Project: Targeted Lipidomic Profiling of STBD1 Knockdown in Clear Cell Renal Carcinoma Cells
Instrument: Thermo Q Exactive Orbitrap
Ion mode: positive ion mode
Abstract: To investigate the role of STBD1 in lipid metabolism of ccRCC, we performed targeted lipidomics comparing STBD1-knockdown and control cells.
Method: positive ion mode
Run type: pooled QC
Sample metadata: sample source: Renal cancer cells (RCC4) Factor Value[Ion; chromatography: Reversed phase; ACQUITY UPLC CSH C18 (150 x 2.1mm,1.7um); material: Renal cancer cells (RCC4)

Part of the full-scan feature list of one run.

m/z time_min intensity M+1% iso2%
794.6038 11.22 6.3e5 47 -
828.6487 11.22 4.6e5 60 -
824.6151 11.22 3.3e5 46 12
1116.7784 11.22 2.7e5 66 27
630.6188 11.22 2.6e5 55 -
1470.9421 11.22 1.7e5 84 -
850.6300 11.22 1.4e5 56 -
1492.9245 11.22 1.2e5 72 -
648.6295 11.22 1.2e5 - -
1224.7590 11.22 8.3e4 - -
675.5329 11.22 7.8e4 - -
888.6458 11.22 6.6e4 61 -
1214.7286 11.22 6.6e4 70 71
425.1977 11.22 4.6e4 - -
806.6486 11.25 8.3e5 48 13
1130.7549 11.25 6.2e5 61 -
754.5754 11.25 4.8e5 - -
784.6671 11.25 2.0e5 48 -
660.6774 11.25 1.3e5 42 -
733.7515 11.25 1.1e5 - -
873.6550 11.25 8.7e4 25 -
604.6044 11.25 7.0e4 - -
668.6554 11.25 5.7e4 - -
424.3634 11.25 5.4e4 - -
1108.7732 11.27 4.3e5 60 21
758.6511 11.27 3.5e5 45 -
536.6136 11.27 1.6e5 38 -
622.6139 11.27 9.0e4 - -
1090.7621 11.27 7.5e4 59 -
660.5907 11.27 6.9e4 - -
828.5890 11.30 2.7e5 55 -
717.5653 11.30 2.1e5 - -
731.7145 11.30 1.8e5 47 -
1267.8639 11.30 1.6e5 69 -
649.5394 11.30 1.4e5 - -
1289.8443 11.30 1.1e5 73 -
712.6101 11.30 9.7e4 44 -
776.7722 11.30 8.6e4 - -
713.7037 11.30 6.6e4 - -
918.5585 11.30 4.6e4 - -
862.5912 11.30 4.0e4 - -
691.5282 11.33 4.8e5 47 -
686.5730 11.33 1.6e5 - -
850.5716 11.33 1.5e5 61 -
690.6014 11.33 1.2e5 43 -
707.4995 11.33 1.2e5 57 -
822.5995 11.33 5.1e4 - -
899.7391 11.36 1.5e5 63 -
602.5490 11.36 1.2e5 - -
701.5695 11.36 5.8e4 - -
618.5804 11.39 2.5e5 - -
838.5914 11.39 1.2e5 52 -
783.6094 11.39 1.1e5 - -
294.9519 11.39 6.2e4 - -
796.6648 11.41 3.0e5 - -
1156.7701 11.41 2.1e5 - -
1134.7898 11.41 1.8e5 - -
778.6542 11.41 1.7e5 - -
726.5401 11.41 1.3e5 - -
666.6395 11.41 8.6e4 - -
568.5671 11.41 8.3e4 - -
704.5588 11.44 8.0e5 40 -
850.6707 11.44 6.9e5 59 14
792.6328 11.44 3.7e5 31 -
636.6401 11.44 2.2e5 - -
864.6063 11.44 1.8e5 72 -
812.5939 11.44 1.7e5 - -
823.6368 11.44 7.5e4 - -
584.4725 11.44 6.7e4 - -
854.5791 11.44 6.1e4 - -
250.1778 11.44 5.3e4 - -
759.2944 11.47 7.1e5 - -
760.2928 11.47 5.7e5 - -
759.2797 11.47 5.6e5 - -
743.1980 11.47 4.1e5 74 44
503.1075 11.47 3.2e5 - -
757.2240 11.47 2.9e5 - -
824.6563 11.47 2.7e5 44 -
773.2360 11.47 2.6e5 54 -
281.0516 11.47 2.1e5 - -
800.2484 11.47 1.9e5 - -
801.2485 11.47 1.9e5 - -
916.6806 11.47 1.2e5 - -
918.6947 11.47 1.1e5 42 -
709.5153 11.47 7.3e4 - -
234.2215 11.47 5.8e4 - -
954.7250 11.49 8.5e5 66 19
630.6184 11.49 7.0e5 30 -
693.5404 11.49 4.0e5 49 -
772.2361 11.49 3.2e5 - -
832.6631 11.49 3.1e5 38 -
648.6289 11.49 2.8e5 - -
1062.7044 11.49 2.5e5 - -
799.2479 11.49 2.3e5 - -
589.5559 11.49 2.0e5 44 -
801.6868 11.49 1.7e5 - -
685.4363 11.49 1.5e5 - -
654.5797 11.49 1.4e5 - -
290.2689 11.49 1.4e5 - -
688.5862 11.49 1.4e5 - -
810.6814 11.49 1.4e5 - -
480.3090 11.49 1.4e5 - -
429.0889 11.49 1.3e5 - -
755.2547 11.49 1.2e5 - -
1460.1422 11.49 1.1e5 - -
392.2911 11.49 1.1e5 - -
798.5976 11.49 1.0e5 - -
778.5733 11.49 9.1e4 - -
512.4163 11.49 8.1e4 - -
790.5622 11.49 8.1e4 - -
226.1797 11.49 8.0e4 - -
910.5123 11.49 7.3e4 - -
293.2109 11.49 5.2e4 - -
277.2160 11.49 4.6e4 - -
774.5398 11.52 5.7e5 48 -
808.6209 11.52 4.6e5 50 -
693.5682 11.52 2.3e5 - -
777.6475 11.52 1.9e5 - -
822.6353 11.52 1.4e5 - -
369.3515 11.52 1.1e5 - -
831.6950 11.52 1.1e5 - -
832.4967 11.52 1.1e5 - -
830.6037 11.52 9.3e4 - -
535.9418 11.52 7.7e4 - -
681.6876 11.52 6.8e4 - -
394.3527 11.52 6.5e4 - -
237.1847 11.52 6.2e4 - -
460.2695 11.52 5.6e4 - -
228.1957 11.52 5.3e4 - -
677.5697 11.54 3.4e5 55 -
406.3294 11.54 2.6e5 - -
604.6032 11.54 1.7e5 - -
842.5257 11.54 1.6e5 51 -
516.3325 11.54 5.7e4 - -
283.1903 11.54 5.7e4 - -
283.1751 11.54 5.4e4 - -
928.7089 11.57 2.0e5 67 -
719.5578 11.57 2.0e5 41 -
714.6038 11.57 1.4e5 - -
625.5170 11.57 1.3e5 - -
854.6632 11.57 5.0e4 - -
239.1488 11.57 4.9e4 - -
350.2667 11.57 3.6e4 - -
279.1590 11.57 3.6e4 - -
1160.0036 11.60 8.7e5 78 29
706.5747 11.60 7.0e5 45 11
800.6527 11.60 5.5e5 47 10
651.5323 11.60 5.1e5 38 -
551.5038 11.60 4.1e5 41 -
1136.8043 11.60 3.9e5 76 -
659.4837 11.60 3.6e5 41 -
1158.7863 11.60 3.3e5 85 -
629.5505 11.60 2.7e5 45 -
728.5573 11.60 1.7e5 42 -
650.6441 11.60 1.1e5 - -
649.4550 11.60 1.1e5 - -
653.4666 11.60 9.0e4 - -
721.4542 11.60 7.0e4 - -
302.3054 11.60 5.2e4 - -
758.5696 11.60 5.2e4 - -
565.5569 11.60 3.6e4 - -
674.5568 11.60 3.6e4 - -
607.4702 11.62 4.1e5 30 -
903.6549 11.62 2.2e5 48 -
563.6243 11.62 1.3e5 - -
794.6418 11.62 9.8e4 36 -
895.6249 11.62 6.8e4 - -
712.6091 11.62 6.0e4 - -
726.6248 11.62 5.2e4 - -
815.8188 11.62 4.1e4 - -
742.5733 11.62 3.7e4 - -
1186.0194 11.65 4.5e5 90 29
872.6384 11.65 3.1e5 48 31
1110.7882 11.65 1.5e5 - -
1132.7703 11.65 1.4e5 - -
893.6256 11.65 8.4e4 - -
971.6414 11.65 5.7e4 - -
859.8096 11.65 5.1e4 - -
581.6352 11.65 4.0e4 - -
228.1048 11.65 3.9e4 - -
275.2773 11.65 3.8e4 - -
846.6225 11.68 7.6e5 57 16
633.4858 11.68 7.4e5 45 10
313.2735 11.68 5.4e5 18 -
756.5909 11.68 4.3e5 49 -
339.2894 11.68 4.2e5 23 -
651.5540 11.68 3.1e5 - -
577.5198 11.68 3.1e5 42 -
341.3050 11.68 1.8e5 - -
698.5930 11.68 1.6e5 47 -
703.5476 11.68 1.4e5 - -
661.6129 11.68 7.7e4 57 -
483.4089 11.68 4.5e4 - -
852.6431 11.68 4.3e4 - -
809.6517 11.70 7.0e5 48 13
693.5651 11.70 5.9e5 45 9
662.5721 11.70 5.7e5 46 -
754.5719 11.70 5.6e5 45 -
1212.0352 11.70 4.4e5 75 34
693.5421 11.70 3.9e5 50 -
812.6164 11.70 2.8e5 58 -
995.7200 11.70 2.6e5 - -
688.5852 11.70 1.9e5 69 -
717.6692 11.70 1.7e5 - -
683.5014 11.70 1.6e5 54 95
717.6824 11.70 1.5e5 - -
868.6050 11.70 1.5e5 59 23
591.5714 11.70 1.2e5 61 -
653.5728 11.70 1.1e5 - -
633.6118 11.70 1.1e5 - -
890.5864 11.70 6.6e4 47 -
675.4708 11.70 6.5e4 - -
877.6392 11.70 6.1e4 - -
688.6109 11.70 5.2e4 - -
779.5758 11.70 4.6e4 - -
768.5537 11.70 3.8e4 - -
709.5405 11.70 3.8e4 - -
920.6437 11.70 3.7e4 - -
625.6414 11.73 3.4e5 48 -
739.7164 11.73 3.4e5 54 11
776.5543 11.73 1.9e5 48 -
1238.0506 11.73 1.4e5 79 -
649.6608 11.73 9.0e4 - -
337.8500 11.73 8.9e4 - -
709.5154 11.73 7.0e4 - -
844.5399 11.73 6.6e4 51 -
716.7339 11.73 6.0e4 - -
743.7507 11.73 5.9e4 - -
1456.4418 11.73 5.6e4 116 -
663.6759 11.73 5.4e4 - -
912.5686 11.73 4.5e4 - -
880.6032 11.73 4.2e4 - -
285.2059 11.73 3.8e4 - -
838.6304 11.76 5.6e5 59 -
638.5727 11.76 3.2e5 41 -
711.5159 11.76 6.6e4 - -
839.6983 11.76 5.9e4 - -
675.5554 11.76 5.6e4 - -
603.5357 11.76 5.3e4 - -
1149.8024 11.76 3.9e4 - -
659.5017 11.78 5.7e5 37 11
820.6633 11.78 3.8e5 51 -
864.6458 11.78 3.4e5 52 -
1220.3470 11.78 1.9e5 121 100
798.6820 11.78 1.5e5 44 -
892.6800 11.78 1.3e5 59 -
906.6180 11.78 1.1e5 50 -
756.6332 11.78 5.5e4 - -
922.6044 11.78 3.7e4 90 -
771.6389 11.81 1.2e5 - -
1122.7887 11.81 1.1e5 55 -
1144.7708 11.81 9.3e4 70 -
601.5182 11.81 6.5e4 - -
932.6341 11.81 6.5e4 59 -
278.8932 11.81 3.6e4 - -
550.6293 11.83 5.5e5 41 -
637.6613 11.86 2.5e5 46 -
674.6061 11.86 1.0e5 - -
974.7516 11.89 8.1e5 57 20
996.7334 11.89 7.6e5 64 23
651.5543 11.89 3.7e5 35 -
704.6168 11.89 2.8e5 53 -
650.6444 11.89 2.5e5 43 -
698.2557 11.89 1.9e5 - -
664.6256 11.89 1.7e5 - -
634.6137 11.89 1.4e5 32 -
656.5961 11.89 1.1e5 - -
633.6664 11.89 6.9e4 - -
602.5879 11.91 4.1e5 43 -
970.7173 11.91 3.6e5 71 -
620.5982 11.91 3.4e5 46 -
578.5872 11.91 1.2e5 - -
388.9077 11.91 8.9e4 - -
284.2947 11.91 4.2e4 - -
263.2368 11.91 4.0e4 - -
648.6292 11.94 7.6e5 38 -
576.5719 11.94 7.4e5 45 -
594.5824 11.94 6.0e5 49 -
948.7351 11.94 4.5e5 62 22
854.7198 11.94 3.6e5 52 -
900.6509 11.94 2.7e5 64 -
911.8011 11.94 1.6e5 68 -
890.6239 11.94 1.4e5 57 53
748.5850 11.94 1.3e5 42 -
638.6191 11.94 1.2e5 - -
894.6316 11.94 1.2e5 - -
869.7513 11.94 1.1e5 - -
762.6371 11.94 9.6e4 45 -
897.7858 11.94 8.9e4 - -
681.6871 11.94 4.7e4 - -
688.1998 11.94 4.0e4 - -
1616.3239 11.97 7.0e5 101 -
677.5698 11.97 3.7e5 42 -
868.6801 11.97 3.5e5 49 13
826.6681 11.97 6.4e4 48 -
890.6604 11.97 5.7e4 66 -
672.6134 11.97 4.9e4 - -
658.5113 11.97 4.9e4 - -
502.3169 11.97 4.8e4 - -
722.5291 11.97 4.5e4 - -
554.5878 11.97 4.4e4 - -
789.6560 11.97 3.6e4 - -
800.6176 11.99 8.8e5 48 13
604.6033 11.99 5.5e5 50 -
822.6270 11.99 4.8e5 54 39
622.6137 11.99 3.0e5 50 -
796.5831 11.99 2.5e5 45 15
874.6343 11.99 1.6e5 51 -
864.6060 11.99 9.5e4 - -
885.7856 11.99 7.7e4 - -
633.5813 11.99 5.7e4 - -
229.1434 11.99 4.5e4 - -
852.6842 11.99 3.6e4 - -
669.6654 12.02 5.1e5 45 -
690.6514 12.02 1.8e5 47 -
772.2386 12.02 1.6e5 72 68
744.5908 12.02 1.4e5 - -
1452.2568 12.02 1.3e5 100 -
704.6675 12.02 1.3e5 41 -
818.5636 12.02 1.1e5 47 -
844.5796 12.02 1.0e5 38 -
1008.7328 12.02 9.7e4 - -
986.7517 12.02 8.8e4 - -
733.7191 12.02 5.3e4 - -
1339.8843 12.02 5.1e4 67 -
886.5545 12.02 4.1e4 - -
1361.8663 12.02 4.1e4 - -
687.6568 12.05 2.1e5 41 -
684.5697 12.05 1.6e5 49 -
858.6808 12.05 1.5e5 57 -
776.8085 12.05 9.8e4 - -
473.2651 12.05 7.5e4 - -
837.6826 12.07 7.1e5 53 16
602.5881 12.07 3.9e5 46 -
620.5987 12.07 3.1e5 - -
982.7179 12.07 2.2e5 55 -
960.7364 12.07 1.8e5 63 -
905.6705 12.07 9.3e4 53 -
808.6221 12.07 9.3e4 - -
894.6953 12.07 6.4e4 - -
826.6326 12.10 1.0e5 61 25
822.5975 12.10 1.0e5 59 -
789.6860 12.13 4.1e5 51 13
779.5119 12.13 2.0e5 55 22
537.6091 12.13 8.8e4 - -
703.5854 12.13 5.8e4 - -
559.5937 12.13 4.1e4 - -
742.6835 12.15 3.6e4 - -
669.5442 12.18 5.2e5 47 10
605.5128 12.18 1.9e5 42 -
685.5184 12.18 1.1e5 - -
664.5889 12.18 1.1e5 - -
640.6250 12.18 1.0e5 35 -
827.7030 12.18 7.6e4 53 -
563.6251 12.18 4.9e4 - -
362.9266 12.18 3.6e4 - -
1199.8149 12.21 6.0e4 81 -
1177.8327 12.21 4.8e4 81 -
651.6775 12.21 4.2e4 - -
631.5286 12.24 2.5e5 41 -
1162.8207 12.24 7.0e4 73 -
647.5026 12.24 5.8e4 - -
1185.8067 12.24 4.7e4 - -
657.5441 12.27 1.3e5 41 -
649.6981 12.27 8.5e4 - -
694.6125 12.27 4.7e4 - -
644.5962 12.29 2.8e5 46 -
668.6555 12.29 2.6e5 55 -
801.6864 12.29 2.6e5 47 13
622.6142 12.29 2.4e5 39 -
823.6694 12.29 7.3e4 48 -
996.3107 12.29 5.8e4 - -
879.6190 12.29 4.6e4 62 -
650.6452 12.32 8.3e5 50 -
850.6539 12.32 3.8e5 54 21
618.5801 12.32 3.5e5 - -
596.5982 12.32 3.4e5 42 -
632.6345 12.32 3.3e5 36 -
1118.7936 12.32 3.0e5 61 -
677.5478 12.32 2.1e5 41 -
903.6712 12.32 4.2e4 - -
745.5954 12.35 2.4e5 - -
593.5980 12.35 9.0e4 - -
856.6795 12.35 8.0e4 66 -
624.6289 12.38 6.4e5 40 -
688.6210 12.38 3.3e5 50 -
800.6526 12.38 1.6e5 - -
740.6411 12.38 1.2e5 58 -
407.3329 12.38 8.9e4 - -
686.4397 12.38 8.2e4 - -
281.2475 12.38 5.6e4 - -
208.4314 12.38 4.9e4 - -
384.3345 12.38 4.7e4 - -
833.1762 12.40 7.2e5 - -
453.2291 12.40 4.5e5 15 -
831.2414 12.40 3.8e5 - -
846.2566 12.40 3.5e5 65 56
208.0564 12.40 3.4e5 - -
208.3064 12.40 3.3e5 - -
818.2136 12.40 3.1e5 - -
